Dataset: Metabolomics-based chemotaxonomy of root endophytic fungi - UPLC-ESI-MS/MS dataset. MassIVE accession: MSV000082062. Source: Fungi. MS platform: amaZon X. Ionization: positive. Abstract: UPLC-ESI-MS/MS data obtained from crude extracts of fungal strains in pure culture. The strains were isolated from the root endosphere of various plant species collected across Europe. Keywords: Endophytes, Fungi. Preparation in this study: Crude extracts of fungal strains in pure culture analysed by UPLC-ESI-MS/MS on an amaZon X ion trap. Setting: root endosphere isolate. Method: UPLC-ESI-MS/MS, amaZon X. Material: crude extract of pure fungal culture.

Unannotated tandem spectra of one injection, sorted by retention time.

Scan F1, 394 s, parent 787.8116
271.020:17 285.035:17 293.018:20 349.088:36 365.047:29 367.104:73 369.012:20 383.015:42 385.087:96 386.168:16 403.111:26 407.984:23 433.878:21 733.418:34 739.440:21 749.475:20 751.523:85 756.389:17 767.474:70 768.368:79 769.471:100 770.366:26

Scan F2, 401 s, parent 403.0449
223.052:7 241.027:12 259.060:7 271.051:11 275.080:9 277.081:10 289.103:7 327.053:7 337.066:8 349.090:14 353.090:8 355.144:14 365.099:22 366.178:31 367.124:49 368.152:11 371.091:10 373.117:6 383.089:100 384.117:61 385.075:65 386.063:9

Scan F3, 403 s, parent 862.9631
441.141:100 442.067:72 443.071:34 444.046:4

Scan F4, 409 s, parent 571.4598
355.085:4 491.166:3 509.213:100 510.173:31 511.219:5 534.932:20 535.944:7 538.913:11 539.941:4 552.933:25 553.937:10

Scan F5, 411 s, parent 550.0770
219.049:9 223.046:15 287.105:8 331.252:10 349.030:16 352.151:37 352.773:9 366.945:19 367.238:11 368.179:19 370.226:32 386.142:51 413.979:8 449.930:17 512.224:32 514.129:13 530.161:100 530.897:12 531.109:18 532.118:16 533.162:9 539.022:11

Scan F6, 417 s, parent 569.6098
353.063:16 354.077:3 509.175:100 510.177:25 511.240:4

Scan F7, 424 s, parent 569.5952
352.997:12 507.178:4 509.184:100 510.165:36 511.197:4

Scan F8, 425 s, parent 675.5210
415.132:5 444.047:3 500.127:4 528.288:12 585.306:24 586.289:5 603.365:8 604.307:3 613.341:15 614.362:6 629.395:19 630.346:6 631.344:100 632.341:36 639.358:7 640.389:4 647.373:14 648.394:3 657.380:72 658.340:26 659.356:5

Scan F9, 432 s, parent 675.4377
415.104:4 500.240:4 528.241:7 529.258:5 534.224:5 585.308:20 586.324:9 603.380:7 604.278:3 613.307:12 614.393:6 629.403:16 630.425:10 631.328:100 632.342:29 639.411:7 640.270:4 647.356:16 648.373:5 657.362:69 658.296:16 658.454:4

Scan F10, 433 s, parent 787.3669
335.051:7 367.012:5 402.038:4 441.054:9 442.069:6 474.944:4 496.059:5 509.263:6 534.025:5 535.016:12 536.075:5 556.151:6 557.141:5 558.166:100 559.132:21 562.657:4 737.169:5 739.147:6 767.347:11 767.633:4 768.319:5 769.306:12

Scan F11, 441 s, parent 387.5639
296.091:4 314.140:42 315.139:7 326.122:5 334.238:8 340.209:14 350.163:15 351.191:6 352.158:100 367.123:4 368.157:86 369.142:21 370.189:61

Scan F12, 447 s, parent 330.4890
294.223:22 295.221:7 312.200:100 313.193:26

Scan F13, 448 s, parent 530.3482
241.967:14 243.971:15 244.949:5 245.885:11 263.966:12 276.941:27 277.961:10 289.933:11 291.950:100 292.936:21 320.959:28 321.936:4 464.125:6 466.108:91 467.111:39 494.133:6 495.129:8 510.168:9 511.141:5 511.512:6 512.109:95 513.125:28

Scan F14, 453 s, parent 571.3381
496.944:3 510.962:30 511.924:12 538.947:16 539.938:6 540.933:9 541.975:5 555.984:100 556.927:30 557.951:5

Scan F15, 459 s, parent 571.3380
510.934:31 511.922:16 538.971:19 539.960:8 540.969:9 541.947:3 555.952:100 556.943:29 557.921:6

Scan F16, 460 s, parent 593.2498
518.828:6 519.919:5 531.107:4 532.936:13 533.924:9 536.971:10 546.906:70 547.842:11 548.890:5 559.983:5 560.912:28 561.936:76 562.898:72 563.925:26 564.928:100 565.973:17 566.989:5 573.150:10 574.203:7 575.033:10 577.956:34 578.896:11

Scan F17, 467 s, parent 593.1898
384.984:7 489.916:6 518.883:6 533.948:8 538.214:17 542.945:9 546.890:19 556.140:18 559.008:7 560.913:10 561.966:21 562.921:26 563.899:8 564.943:24 565.963:7 573.312:12 574.229:25 574.903:12 575.231:9 575.995:22 577.944:100 578.921:37

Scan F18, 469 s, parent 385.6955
223.131:4 235.071:4 241.073:5 253.024:8 254.219:4 257.048:4 269.093:3 273.081:14 309.121:4 312.120:80 313.102:19 324.175:8 326.106:4 332.179:12 339.071:4 348.127:6 349.065:12 350.144:45 355.086:6 366.140:100 367.103:71 368.109:53

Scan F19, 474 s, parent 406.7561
163.027:5 224.948:5 265.109:9 280.887:5 300.996:6 319.061:8 320.085:47 321.203:9 333.084:6 334.072:57 335.118:21 336.079:10 337.077:17 346.118:7 362.182:8 363.107:8 369.084:6 386.198:8 387.112:9 388.073:100 389.068:32 390.110:18

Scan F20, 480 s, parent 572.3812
496.941:3 510.907:26 511.917:13 512.967:3 538.921:32 539.950:16 540.964:22 541.971:8 552.993:7 553.987:3 555.030:25 555.931:100 556.925:38 557.930:9

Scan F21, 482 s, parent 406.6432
175.130:15 187.178:12 239.032:20 275.033:20 277.095:17 281.073:12 292.038:32 295.081:15 315.116:12 334.066:33 335.053:25 336.080:14 337.037:61 346.978:30 362.089:100 362.967:12 376.076:52 379.089:31 387.052:55 388.005:37 389.090:18 390.108:35

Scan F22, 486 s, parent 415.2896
117.025:4 119.063:100 119.861:4 120.137:8 126.970:3 133.067:15 246.920:5 258.887:5 277.012:12 278.951:5 294.934:20 396.223:4 396.868:7 397.073:5

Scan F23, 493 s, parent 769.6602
223.010:10 241.104:9 253.018:10 254.956:11 271.162:8 295.082:12 331.075:11 349.148:25 351.148:11 367.069:100 368.089:10 369.100:16 383.049:10 385.013:43 401.176:11 711.438:10 733.448:18 734.455:12 749.451:14 750.713:9 751.513:92 752.413:17

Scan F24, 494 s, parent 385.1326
209.019:8 211.082:9 223.033:8 225.017:15 237.079:7 239.059:9 241.016:23 242.981:10 252.977:16 255.074:11 258.962:8 267.047:8 271.007:8 273.057:13 311.119:8 327.152:7 337.093:8 349.070:16 355.087:9 365.024:13 367.092:100 368.134:20

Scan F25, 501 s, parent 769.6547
243.168:9 293.875:12 349.091:28 366.126:16 367.138:93 368.073:10 383.097:20 385.056:24 481.133:11 579.257:9 587.460:10 625.448:10 721.470:12 731.248:12 732.070:10 733.596:17 749.240:18 749.542:23 750.338:30 750.531:14 751.480:100 752.483:11

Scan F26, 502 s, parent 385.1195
223.094:7 225.094:8 237.046:7 239.067:6 241.050:10 243.100:6 249.117:6 253.072:11 255.094:13 257.092:6 259.040:7 267.028:7 271.042:9 273.096:6 339.169:7 347.097:11 349.103:14 355.098:8 364.147:30 365.103:100 366.121:37 367.072:87

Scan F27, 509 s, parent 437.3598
200.941:5 229.005:4 239.805:5 257.906:3 287.865:4 302.974:100 303.931:11 304.914:3 351.022:4 372.944:4 375.034:8 376.144:5 378.081:7 399.295:3 400.932:6 408.127:96 409.122:34 410.163:4 417.389:7 418.133:9 419.139:13 420.277:8

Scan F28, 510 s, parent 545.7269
317.139:44 318.106:11 355.108:15 373.054:4 414.131:16 424.114:16 425.100:7 442.110:100 443.120:23 527.201:32 528.181:10

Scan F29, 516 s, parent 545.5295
207.982:4 299.014:4 317.101:45 318.135:9 355.117:12 356.109:4 373.134:6 414.121:18 415.135:3 424.074:16 425.069:7 442.117:100 443.105:19 509.126:4 525.157:3 527.186:30 528.209:9

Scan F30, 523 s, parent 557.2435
512.969:7 524.962:36 525.948:31 526.942:7 538.973:100 539.974:30

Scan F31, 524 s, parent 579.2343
353.994:4 480.122:5 530.976:14 531.942:5 546.938:6 547.936:100 548.929:46 549.888:5 559.342:3 560.994:4

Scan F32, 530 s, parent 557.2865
510.990:4 512.995:6 522.919:16 523.924:6 524.934:49 525.948:40 526.954:13 538.959:100 539.979:35 540.977:7

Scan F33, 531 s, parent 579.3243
179.165:6 217.068:5 354.042:8 406.008:6 442.773:6 445.149:6 467.147:5 480.190:19 530.929:26 531.877:5 532.197:6 537.901:16 543.232:6 544.242:5 547.927:100 548.924:59 549.933:7 559.288:17 560.265:12 561.039:8 561.790:9 562.008:13

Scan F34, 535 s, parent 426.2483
170.879:6 244.976:4 257.095:8 267.057:6 282.965:6 285.018:5 306.020:5 310.034:7 327.053:4 348.065:6 366.138:100 367.152:30 370.950:5 384.131:7 389.128:20 390.077:4 394.037:25 396.134:6 406.137:21 407.056:20 408.037:18 409.150:19

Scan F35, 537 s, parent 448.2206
171.118:8 218.993:9 257.147:7 283.116:8 285.076:21 311.053:8 313.026:9 315.024:7 347.999:9 365.090:8 376.023:7 388.076:100 389.070:16 389.959:8 410.906:9 413.053:12 423.866:9 428.160:57 428.903:12 429.135:16 430.167:31 431.142:9

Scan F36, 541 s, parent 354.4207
294.211:49 295.227:10 336.178:100 337.195:23

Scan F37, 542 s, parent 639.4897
304.939:8 305.949:8 382.155:9 425.198:11 449.197:9 492.282:13 493.177:41 494.106:14 495.138:12 511.155:81 512.172:23 513.188:56 524.250:17 578.383:8 594.269:100 595.256:40 596.319:43 603.244:10 619.255:13 622.286:99 623.263:37 624.314:40

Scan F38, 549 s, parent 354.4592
294.182:41 295.220:9 312.180:4 336.176:100 337.162:23

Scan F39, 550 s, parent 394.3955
137.113:19 149.834:18 176.991:25 207.021:22 208.021:15 211.053:34 225.043:39 228.960:20 259.022:26 268.002:30 268.991:25 306.084:52 310.897:52 317.958:66 319.116:27 334.208:18 351.240:15 359.930:33 374.709:17 375.042:61 376.094:100 377.085:57

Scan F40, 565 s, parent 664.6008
335.977:4 393.005:4 411.026:3 421.017:5 451.065:4 493.145:6 494.122:4 549.246:5 551.202:17 552.250:5 602.209:4 603.325:3 606.256:100 607.244:38 608.267:10 620.343:4 645.358:7 646.288:45 647.330:12 648.275:4

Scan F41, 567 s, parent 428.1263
158.006:4 172.969:3 240.989:3 243.997:3 270.997:4 292.116:3 294.199:6 296.219:31 308.266:3 312.130:3 339.245:4 349.071:4 366.228:7 367.108:16 368.181:3 369.086:4 373.223:3 392.227:5 408.211:100 409.144:40 410.181:55 411.085:15

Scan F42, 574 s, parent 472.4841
273.982:3 316.013:13 454.132:100 455.128:35

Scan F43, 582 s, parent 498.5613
236.037:11 480.258:100 481.208:34

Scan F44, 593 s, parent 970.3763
425.149:18 427.064:9 443.096:7 485.147:5 525.197:7 529.151:5 543.224:9 556.267:13 557.266:4 570.376:6 598.276:47 599.306:6 610.389:5 612.226:6 638.304:100 639.351:25 655.173:4 656.348:96 657.322:31 672.169:4 933.321:4 951.652:4

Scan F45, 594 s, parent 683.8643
296.220:29 297.217:4 314.197:100 315.212:12 328.204:5 352.172:22 368.101:12 369.211:3 370.177:21 383.996:3 440.003:9 557.214:4 569.224:6 622.382:16 623.261:10 636.388:5 640.383:8 663.338:5 664.438:10 665.356:7 666.408:8 666.617:4

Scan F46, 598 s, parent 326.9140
184.126:3 186.154:100 187.112:12 310.276:10

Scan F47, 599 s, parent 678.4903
351.991:10 376.097:6 393.070:9 493.100:16 494.114:9 549.195:17 551.233:13 565.223:53 566.210:7 606.281:83 607.271:19 620.284:100 621.262:30 632.315:6 634.243:7 641.301:8 642.321:7 658.425:29 659.378:28 660.318:53 661.366:37 662.299:8

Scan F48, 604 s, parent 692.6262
218.018:6 232.035:6 336.070:20 352.018:22 354.064:6 366.043:20 370.030:7 384.077:5 465.101:5 479.129:6 547.203:6 561.291:7 565.221:19 579.215:39 580.240:11 634.312:28 635.302:10 672.361:18 673.347:9 674.375:100 675.322:40 676.368:5

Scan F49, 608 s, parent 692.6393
217.993:14 336.038:36 350.078:23 352.032:57 354.015:10 366.044:23 370.038:12 463.122:13 465.131:9 479.156:17 481.193:10 561.285:10 565.220:45 566.244:7 579.237:62 580.220:19 634.299:46 635.263:11 673.441:10 674.328:100 675.320:46 676.293:9

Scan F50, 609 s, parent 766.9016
247.095:4 291.129:20 292.141:3 317.082:3 335.005:8 353.077:3 396.976:3 441.042:3 573.343:3 661.424:4 705.423:6 749.440:100 750.376:22

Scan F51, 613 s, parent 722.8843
221.002:4 235.045:4 255.021:4 264.982:4 291.091:20 299.053:5 309.025:3 335.052:8 579.218:7 617.265:4 661.268:7 705.412:100 705.992:5 706.356:19

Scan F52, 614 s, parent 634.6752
218.035:12 235.033:3 291.091:9 307.996:40 309.027:11 326.032:10 335.066:6 336.040:50 337.010:12 421.060:26 422.016:5 449.104:12 491.115:7 521.188:100 522.194:21 523.177:3 549.224:20 550.152:5 614.353:4 617.317:85 618.028:4 618.309:11

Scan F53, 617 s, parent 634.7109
217.944:6 236.044:6 247.082:4 291.112:10 307.987:26 308.943:6 335.086:11 336.030:66 337.032:7 354.022:6 421.003:33 422.067:10 449.048:14 491.072:8 521.161:77 522.151:15 529.153:4 549.195:45 550.150:6 573.330:6 617.346:100 618.281:29

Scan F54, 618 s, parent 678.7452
230.990:4 235.008:3 255.044:4 291.124:13 299.926:3 303.180:8 317.067:3 335.082:8 353.038:3 359.162:3 469.044:3 535.107:6 536.196:5 573.157:5 617.240:5 658.371:9 659.362:9 660.348:5 661.351:100 662.363:29

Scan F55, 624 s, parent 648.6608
218.030:12 249.962:9 308.084:5 322.046:41 323.086:7 336.060:76 337.043:13 340.022:6 354.074:7 363.032:14 435.072:65 436.076:12 449.079:14 463.098:72 464.120:17 479.167:4 535.177:100 536.183:21 549.193:48 550.177:13 620.378:8 628.294:17

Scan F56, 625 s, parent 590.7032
291.057:11 335.068:4 447.048:10 485.291:4 570.242:5 573.253:100 574.265:20

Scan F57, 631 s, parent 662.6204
218.002:14 236.029:4 336.027:100 337.023:12 338.022:4 354.008:10 449.068:29 450.065:5 549.208:78 550.210:19

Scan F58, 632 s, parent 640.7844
186.077:7 196.037:100 197.019:8 214.016:40 215.025:4 314.070:7 399.116:4 427.068:30 428.159:4 445.051:4 527.206:38 528.196:12 612.332:11 613.301:6

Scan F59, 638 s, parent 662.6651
218.010:20 336.018:100 337.021:15 354.027:8 449.082:27 450.054:7 549.215:94 550.196:21 551.201:5

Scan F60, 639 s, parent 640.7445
185.984:5 196.006:100 197.003:9 214.023:48 214.968:3 314.024:3 427.056:27 428.049:7 527.189:36 528.191:11 612.181:9 612.334:4

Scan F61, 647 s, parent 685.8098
196.053:16 214.051:5 427.114:5 612.296:4 640.332:100 641.291:27

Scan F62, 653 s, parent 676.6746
218.023:13 231.999:7 233.049:4 236.014:4 336.059:100 337.068:23 338.034:4 350.040:54 351.061:11 353.995:12 367.996:6 449.086:13 450.108:4 463.138:30 464.144:6 549.193:51 550.211:10 563.242:97 564.207:23 565.206:4 656.332:17 657.360:8

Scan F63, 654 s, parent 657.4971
196.043:18 197.049:15 210.068:24 211.071:13 214.021:11 215.025:7 228.057:9 229.123:4 441.099:4 442.136:5 445.942:3 528.193:5 529.144:3 542.233:8 543.250:3 627.269:4 640.302:100 654.333:6 655.332:5
